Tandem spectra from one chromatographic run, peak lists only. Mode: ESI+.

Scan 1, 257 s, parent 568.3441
[104.106, 18]
[160.969, 8]
[163.115, 6]
[184.074, 100]
[185.078, 8]
[186.130, 7]
[269.097, 9]
[302.871, 8]
[311.318, 9]
[330.733, 8]
[370.155, 8]
[391.757, 8]
[423.917, 9]
[437.316, 4]
[445.664, 12]
[468.770, 10]
[481.365, 14]
[491.366, 8]
[502.412, 8]
[507.248, 33]
[507.350, 5]
[508.245, 17]
[509.256, 6]
[520.099, 8]
[524.923, 10]
[566.249, 8]
[566.314, 48]
[568.339, 53]

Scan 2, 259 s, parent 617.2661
[174.881, 24]
[227.927, 51]
[232.923, 24]
[248.927, 24]
[267.947, 57]
[269.932, 41]
[289.938, 35]
[299.138, 27]
[331.951, 33]
[371.978, 23]
[386.014, 25]
[387.166, 27]
[393.986, 30]
[396.692, 28]
[401.219, 22]
[405.161, 25]
[413.969, 25]
[414.965, 23]
[462.201, 26]
[476.196, 25]
[477.986, 38]
[480.210, 30]
[487.133, 21]
[498.141, 38]
[524.183, 22]
[532.607, 22]
[537.096, 22]
[537.287, 29]
[540.005, 100]
[540.255, 26]
[557.166, 80]
[558.011, 55]
[558.175, 24]
[566.627, 24]
[599.243, 74]
[614.173, 43]

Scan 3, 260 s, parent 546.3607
[103.040, 7]
[104.109, 12]
[107.084, 7]
[184.075, 100]
[194.935, 4]
[201.127, 6]
[210.972, 4]
[280.926, 7]
[315.854, 4]
[324.149, 4]
[339.176, 6]
[345.103, 4]
[362.888, 6]
[412.980, 4]
[437.708, 4]
[449.198, 5]
[485.245, 14]
[488.739, 6]
[491.590, 6]
[497.103, 4]
[504.760, 5]
[528.333, 7]
[530.207, 6]
[531.305, 4]
[544.342, 25]

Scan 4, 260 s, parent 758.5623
[129.104, 10]
[158.985, 8]
[184.073, 100]
[217.079, 8]
[248.905, 8]
[253.158, 10]
[277.824, 8]
[280.115, 10]
[295.052, 9]
[311.164, 9]
[313.155, 11]
[372.377, 10]
[378.164, 9]
[383.723, 10]
[410.451, 12]
[433.794, 9]
[468.203, 8]
[468.750, 10]
[511.784, 10]
[518.778, 15]
[538.828, 11]
[546.748, 8]
[562.285, 10]
[571.543, 10]
[594.937, 14]
[613.352, 9]
[614.583, 10]
[675.969, 10]
[703.609, 8]
[715.122, 8]
[720.908, 9]
[732.397, 19]
[744.895, 14]
[746.221, 10]
[753.026, 13]
[758.572, 53]

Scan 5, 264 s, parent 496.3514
[104.107, 41]
[124.999, 5]
[184.073, 100]
[185.076, 8]
[313.273, 7]
[478.333, 17]

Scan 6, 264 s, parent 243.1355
[81.068, 9]
[132.973, 12]
[192.876, 5]
[215.946, 11]
[216.899, 10]
[243.135, 100]

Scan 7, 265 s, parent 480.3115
[155.012, 4]
[308.296, 8]
[339.290, 100]
[340.294, 19]
[462.299, 16]
[480.310, 28]

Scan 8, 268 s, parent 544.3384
[104.107, 76]
[141.071, 5]
[146.983, 11]
[184.071, 8]
[283.796, 4]
[286.142, 6]
[295.231, 5]
[319.111, 4]
[324.066, 7]
[331.265, 6]
[334.790, 4]
[335.011, 5]
[337.199, 5]
[339.286, 17]
[340.297, 5]
[374.722, 7]
[423.485, 9]
[437.066, 8]
[440.518, 5]
[441.240, 6]
[445.336, 4]
[453.291, 6]
[463.206, 4]
[485.267, 98]
[486.264, 34]
[511.797, 6]
[542.437, 4]
[544.341, 100]

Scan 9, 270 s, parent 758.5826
[104.107, 5]
[112.075, 4]
[124.998, 6]
[184.074, 100]
[185.077, 11]
[213.163, 6]
[217.091, 5]
[391.977, 4]
[426.291, 5]
[454.779, 4]
[490.286, 4]
[539.794, 4]
[542.432, 4]
[555.799, 4]
[564.530, 4]
[582.826, 4]
[685.387, 4]
[704.606, 6]

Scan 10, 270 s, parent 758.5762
[104.107, 4]
[181.114, 5]
[184.073, 100]
[185.081, 7]
[190.100, 4]
[195.095, 5]
[512.264, 4]
[590.830, 4]
[618.143, 5]
[649.361, 6]
[712.949, 9]
[740.455, 6]

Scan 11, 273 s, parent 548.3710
[114.962, 7]
[167.080, 7]
[184.022, 10]
[184.075, 78]
[185.071, 15]
[186.077, 13]
[211.150, 10]
[225.159, 8]
[318.180, 8]
[318.989, 9]
[339.171, 12]
[339.307, 12]
[391.924, 17]
[395.130, 10]
[398.755, 7]
[405.790, 9]
[407.313, 13]
[408.019, 15]
[411.303, 14]
[412.316, 9]
[449.290, 9]
[455.133, 8]
[458.784, 8]
[466.823, 12]
[469.690, 9]
[486.269, 10]
[499.213, 12]
[501.958, 8]
[505.298, 19]
[511.141, 11]
[530.188, 9]
[530.369, 16]
[534.425, 13]
[544.354, 11]
[546.447, 12]
[548.374, 100]

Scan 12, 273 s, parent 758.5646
[184.073, 100]
[185.075, 4]
[515.319, 4]
[716.449, 7]
[742.606, 4]
[758.566, 65]

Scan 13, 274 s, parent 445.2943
[121.100, 6]
[147.118, 5]
[157.100, 9]
[159.117, 4]
[175.111, 7]
[197.132, 9]
[253.195, 19]
[254.197, 6]
[271.205, 100]
[272.214, 10]
[283.239, 4]
[427.286, 5]
[445.298, 65]

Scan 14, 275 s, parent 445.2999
[101.066, 9]
[129.090, 9]
[140.994, 7]
[145.045, 7]
[157.084, 8]
[157.103, 13]
[159.113, 7]
[163.113, 8]
[171.112, 12]
[174.953, 7]
[175.112, 7]
[197.129, 6]
[203.156, 10]
[211.145, 7]
[213.165, 6]
[227.899, 7]
[253.197, 27]
[270.880, 8]
[271.118, 7]
[271.207, 92]
[272.210, 38]
[299.821, 7]
[322.955, 10]
[359.126, 8]
[362.997, 8]
[367.336, 12]
[369.166, 10]
[399.284, 7]
[412.329, 7]
[425.195, 7]
[425.709, 7]
[427.140, 10]
[429.330, 7]
[435.321, 11]
[443.265, 11]
[445.297, 100]

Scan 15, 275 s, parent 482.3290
[89.057, 4]
[106.047, 6]
[121.098, 7]
[123.070, 4]
[165.163, 6]
[271.137, 6]
[317.767, 6]
[324.160, 5]
[335.093, 6]
[337.210, 7]
[337.964, 5]
[339.288, 9]
[341.306, 100]
[342.311, 28]
[403.317, 5]
[420.956, 4]
[434.185, 7]
[437.759, 5]
[455.243, 6]

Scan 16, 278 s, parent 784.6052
[106.035, 8]
[120.082, 13]
[130.064, 6]
[145.060, 8]
[172.059, 6]
[175.085, 6]
[184.039, 7]
[184.073, 100]
[210.103, 8]
[229.136, 5]
[359.216, 6]
[423.226, 6]
[427.722, 8]
[489.246, 7]
[491.732, 7]
[523.325, 6]
[524.327, 7]
[530.128, 7]
[597.475, 6]
[603.175, 6]
[610.060, 6]
[614.955, 6]
[624.189, 8]
[626.121, 6]
[632.135, 6]
[658.305, 8]
[669.552, 6]
[685.339, 7]
[710.367, 7]
[717.012, 6]
[718.748, 6]
[756.594, 15]
[756.923, 14]
[780.550, 9]
[781.548, 8]
[782.572, 10]

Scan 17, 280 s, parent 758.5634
[184.074, 100]
[758.571, 30]

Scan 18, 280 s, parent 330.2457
[95.010, 12]
[95.083, 11]
[121.008, 10]
[135.118, 9]
[160.893, 11]
[209.178, 9]
[218.884, 6]
[226.100, 13]
[226.257, 10]
[243.175, 10]
[259.955, 8]
[270.227, 8]
[283.900, 8]
[284.240, 22]
[297.684, 6]
[305.195, 10]
[310.084, 17]
[330.247, 100]

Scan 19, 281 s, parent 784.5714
[125.000, 6]
[161.136, 6]
[184.072, 100]
[185.078, 16]
[200.136, 5]
[221.082, 7]
[226.159, 8]
[239.122, 5]
[262.049, 5]
[301.186, 5]
[305.085, 5]
[319.136, 5]
[385.177, 6]
[393.038, 5]
[422.198, 5]
[445.205, 6]
[454.301, 5]
[482.321, 6]
[485.455, 5]
[530.315, 5]
[545.718, 6]
[593.647, 5]
[631.174, 6]
[631.436, 5]
[653.326, 6]
[665.132, 5]
[680.078, 6]
[683.858, 5]
[687.057, 6]
[695.690, 9]
[752.898, 6]
[780.552, 10]
[781.506, 9]
[781.571, 9]
[782.575, 26]
[784.583, 52]

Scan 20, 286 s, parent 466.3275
[142.027, 8]
[142.129, 6]
[158.956, 9]
[166.129, 8]
[184.078, 8]
[231.997, 7]
[253.180, 8]
[254.095, 7]
[257.222, 8]
[258.870, 11]
[265.071, 7]
[275.213, 7]
[279.235, 9]
[284.876, 8]
[294.274, 10]
[294.314, 37]
[295.323, 12]
[335.098, 7]
[351.244, 9]
[353.841, 8]
[366.272, 7]
[392.301, 23]
[406.385, 10]
[411.187, 7]
[423.245, 7]
[425.175, 7]
[426.295, 8]
[431.354, 7]
[433.205, 7]
[446.184, 10]
[447.293, 7]
[448.325, 7]
[463.242, 7]
[463.315, 14]
[464.326, 10]
[466.322, 100]

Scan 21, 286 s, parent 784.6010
[120.081, 5]
[184.075, 100]
[332.163, 5]
[343.215, 4]
[454.128, 4]
[597.481, 5]
[601.505, 5]
[610.799, 5]
[675.889, 7]
[722.485, 4]
[746.247, 4]
[748.804, 8]
[780.554, 9]
[781.542, 6]
[782.570, 6]

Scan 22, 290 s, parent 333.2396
[109.101, 7]
[124.006, 10]
[149.133, 8]
[153.998, 12]
[228.089, 8]
[240.013, 9]
[240.274, 12]
[241.100, 6]
[329.242, 6]
[333.244, 100]

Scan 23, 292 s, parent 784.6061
[184.073, 100]
[780.562, 4]
[781.557, 5]
[782.567, 7]

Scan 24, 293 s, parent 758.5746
[184.074, 100]
[758.573, 49]

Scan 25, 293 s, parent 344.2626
[83.086, 6]
[145.033, 12]
[158.014, 8]
[162.904, 11]
[184.087, 6]
[213.833, 11]
[240.234, 4]
[240.277, 6]
[259.206, 6]
[289.264, 7]
[298.246, 6]
[307.263, 5]
[308.263, 9]
[328.255, 8]
[334.973, 8]
[344.262, 100]

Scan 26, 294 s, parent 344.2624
[89.041, 8]
[105.013, 7]
[109.100, 16]
[123.115, 9]
[135.113, 9]
[175.149, 5]
[185.139, 5]
[187.110, 6]
[199.175, 9]
[228.201, 4]
[240.267, 33]
[241.270, 6]
[258.036, 9]
[261.262, 5]
[284.822, 4]
[289.810, 4]
[298.259, 18]
[299.181, 4]
[307.260, 16]
[308.268, 6]
[309.115, 4]
[327.241, 16]
[344.260, 100]

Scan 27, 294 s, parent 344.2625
[81.071, 7]
[114.931, 8]
[116.053, 6]
[156.099, 11]
[165.081, 5]
[169.001, 10]
[176.969, 7]
[178.167, 8]
[240.270, 9]
[241.223, 8]
[241.275, 13]
[255.214, 12]
[259.215, 8]
[265.092, 12]
[279.270, 10]
[284.819, 6]
[299.259, 5]
[303.916, 7]
[307.261, 9]
[321.132, 6]
[327.233, 23]
[342.281, 6]
[344.261, 100]

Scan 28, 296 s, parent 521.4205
[104.108, 18]
[111.117, 10]
[113.098, 11]
[137.101, 14]
[153.131, 15]
[153.159, 9]
[163.150, 10]
[165.095, 11]
[175.144, 9]
[181.006, 9]
[183.028, 9]
[184.072, 14]
[185.126, 18]
[189.162, 11]
[207.174, 29]
[223.167, 10]
[241.035, 11]
[245.229, 10]
[271.079, 12]
[279.231, 15]
[297.242, 16]
[329.283, 9]
[345.244, 14]
[347.292, 16]
[348.294, 23]
[398.344, 10]
[440.158, 10]
[454.287, 10]
[457.381, 9]
[472.222, 10]
[477.406, 11]
[486.366, 15]
[504.370, 10]
[519.266, 9]
[519.402, 12]
[521.421, 100]

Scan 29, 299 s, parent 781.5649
[125.002, 4]
[184.072, 100]
[721.473, 6]

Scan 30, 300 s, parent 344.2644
[83.023, 4]
[115.071, 3]
[120.098, 3]
[145.087, 4]
[162.904, 3]
[170.078, 2]
[182.923, 5]
[212.025, 7]
[216.886, 4]
[227.060, 3]
[229.195, 5]
[234.966, 3]
[238.254, 4]
[240.237, 3]
[240.266, 13]
[241.272, 3]
[255.217, 2]
[267.016, 3]
[268.217, 3]
[282.233, 2]
[298.255, 5]
[299.193, 3]
[302.021, 4]
[307.255, 3]
[315.888, 5]
[320.796, 3]
[324.220, 4]
[327.240, 11]
[344.265, 100]

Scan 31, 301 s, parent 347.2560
[84.086, 4]
[109.099, 5]
[115.962, 6]
[128.953, 4]
[136.007, 7]
[156.990, 8]
[171.986, 3]
[174.959, 4]
[207.061, 4]
[234.003, 5]
[240.260, 6]
[296.937, 5]
[299.262, 6]
[302.014, 3]
[305.157, 6]
[309.121, 5]
[345.089, 6]
[345.259, 8]
[347.255, 100]

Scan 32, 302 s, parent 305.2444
[133.100, 13]
[141.149, 8]
[164.145, 6]
[181.122, 8]
[189.009, 10]
[189.105, 5]
[212.236, 6]
[223.042, 13]
[236.170, 5]
[281.027, 7]
[302.815, 5]
[303.226, 7]
[305.247, 100]

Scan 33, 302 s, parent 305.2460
[83.086, 9]
[95.089, 12]
[107.079, 5]
[139.110, 8]
[149.023, 7]
[196.090, 12]
[257.172, 7]
[257.191, 8]
[267.140, 10]
[270.065, 15]
[285.221, 9]
[303.199, 15]
[303.232, 14]
[305.242, 100]

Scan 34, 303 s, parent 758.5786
[184.073, 100]
[185.079, 5]
[758.573, 47]

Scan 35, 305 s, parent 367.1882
[75.019, 11]
[83.083, 10]
[125.984, 12]
[130.999, 11]
[147.007, 17]
[153.026, 11]
[154.994, 12]
[158.992, 13]
[169.034, 10]
[170.994, 36]
[173.012, 25]
[175.959, 11]
[184.982, 14]
[191.018, 13]
[201.079, 11]
[262.150, 12]
[283.243, 10]
[285.138, 28]
[303.148, 46]
[305.142, 12]
[321.153, 19]
[321.284, 10]
[323.999, 11]
[325.224, 11]
[331.265, 16]
[332.123, 18]
[333.264, 11]
[339.131, 12]
[339.171, 100]
[340.175, 20]
[341.155, 38]
[342.178, 13]
[344.169, 29]
[345.147, 11]
[345.180, 12]
[346.169, 24]

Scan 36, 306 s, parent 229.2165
[81.068, 9]
[85.100, 9]
[103.074, 9]
[104.079, 9]
[107.084, 6]
[117.090, 16]
[125.095, 10]
[135.115, 6]
[153.012, 7]
[163.942, 10]
[169.004, 7]
[186.000, 6]
[186.957, 19]
[229.218, 100]

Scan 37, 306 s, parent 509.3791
[93.075, 9]
[123.119, 9]
[132.939, 10]
[139.990, 9]
[147.117, 12]
[155.014, 7]
[175.094, 9]
[178.094, 8]
[183.111, 7]
[189.132, 9]
[203.178, 7]
[204.185, 7]
[205.163, 7]
[219.183, 9]
[223.214, 15]
[227.123, 10]
[228.131, 8]
[251.196, 11]
[269.102, 8]
[339.153, 10]
[339.247, 9]
[339.286, 19]
[357.238, 9]
[363.313, 7]
[376.341, 8]
[387.325, 7]
[404.081, 8]
[415.886, 7]
[430.352, 7]
[431.397, 7]
[446.098, 8]
[493.342, 7]
[493.389, 23]
[494.386, 7]
[507.369, 57]
[509.383, 100]

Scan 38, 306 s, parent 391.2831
[82.942, 6]
[97.962, 8]
[136.121, 9]
[137.135, 9]
[149.042, 8]
[161.098, 9]
[179.178, 11]
[184.056, 6]
[238.808, 6]
[241.214, 6]
[246.226, 11]
[251.195, 10]
[270.744, 10]
[307.802, 9]
[321.985, 7]
[330.980, 7]
[345.997, 8]
[349.268, 7]
[350.284, 7]
[357.287, 18]
[359.798, 11]
[367.188, 6]
[391.281, 100]

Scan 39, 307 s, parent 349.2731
[80.946, 8]
[121.104, 6]
[126.933, 6]
[150.955, 7]
[164.977, 7]
[179.102, 6]
[205.198, 6]
[221.116, 6]
[235.097, 5]
[305.767, 5]
[306.860, 7]
[316.275, 8]
[325.707, 8]
[333.277, 6]
[337.131, 6]
[347.153, 6]
[347.251, 10]
[349.273, 100]

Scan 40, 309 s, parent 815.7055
[125.000, 7]
[184.073, 100]
[185.076, 9]
[186.080, 4]
[813.690, 16]
[815.699, 14]

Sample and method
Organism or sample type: Homo sapiens
Mass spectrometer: maXis
Preparation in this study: Blood plasma untargeted LC-MS/MS on a maXis qTOF, positive mode.
Study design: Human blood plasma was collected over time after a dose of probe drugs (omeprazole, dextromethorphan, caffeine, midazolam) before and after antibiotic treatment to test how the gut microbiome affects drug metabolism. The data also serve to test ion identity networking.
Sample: clinical group: before antibiotics; time: 000 min after dosing; treatment: probe drugs (omeprazole, dextromethorphan, caffeine, midazolam); material: blood plasma; method: LC-MS/MS positive mode maXis
Data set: INN - Drug Metabolism Blood
Repository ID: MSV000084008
